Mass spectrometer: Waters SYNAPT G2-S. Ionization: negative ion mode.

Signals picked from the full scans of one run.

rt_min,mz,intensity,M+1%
13.87,237.908,8.4e2,-
13.87,294.830,8.1e2,-
13.87,271.874,7.9e2,-
13.87,556.813,5.9e2,-
13.87,428.793,5.2e2,33
13.87,463.769,5.1e2,-
13.87,439.886,4.8e2,-
13.87,307.891,4.8e2,-
13.87,624.801,4.6e2,-
13.87,388.801,4.3e2,-
13.87,260.862,3.2e2,-
13.87,241.907,3.1e2,-
13.87,162.984,3.0e2,-
13.87,410.782,2.9e2,-
13.87,591.722,2.6e2,-
13.87,227.893,2.5e2,-
13.87,563.726,2.5e2,-
13.87,496.781,2.3e2,-
13.87,446.760,2.1e2,-
13.87,480.817,2.0e2,-
13.87,222.845,2.0e2,-
13.87,410.809,1.5e2,-
13.87,226.878,1.5e2,-
13.87,330.844,1.4e2,-
13.93,492.804,1.2e3,18
13.93,149.908,1.0e3,-
13.93,117.936,5.5e2,-
13.93,241.899,5.2e2,-
13.93,240.901,4.9e2,-
13.93,233.931,4.8e2,-
13.93,346.800,3.3e2,-
13.93,650.758,2.8e2,-
13.93,229.913,2.2e2,-
13.93,161.945,2.1e2,-
13.93,507.771,2.0e2,-
13.93,515.806,1.6e2,-
14.01,359.866,3.8e2,-
14.01,241.894,3.3e2,-
14.01,422.820,2.8e2,-
14.01,197.902,2.7e2,-
14.01,631.710,2.6e2,-
14.01,564.768,2.3e2,-
14.01,710.728,1.9e2,-
14.01,341.863,1.8e2,-
14.01,401.831,1.6e2,-
14.06,166.910,4.7e2,-
14.06,456.786,3.7e2,-
14.06,273.889,3.3e2,-
14.06,595.699,3.0e2,-
14.06,692.787,2.2e2,-
14.06,210.950,2.1e2,-
14.14,377.857,2.2e2,-
14.14,336.892,1.8e2,-
14.14,414.827,1.4e2,-
14.20,285.907,3.8e2,-
14.20,162.892,2.9e2,-
14.20,466.851,2.3e2,-
14.20,358.873,1.2e2,-
14.26,473.757,1.8e2,-
14.26,181.992,1.6e2,-
14.26,134.988,1.2e2,-
14.34,663.791,2.4e2,-
14.34,349.853,2.1e2,-
14.39,245.872,1.8e2,-
14.39,423.810,1.4e2,-
14.47,458.886,8.6e1,-
14.53,669.806,2.5e2,-
14.53,241.905,2.4e2,-
14.72,339.868,4.8e2,-
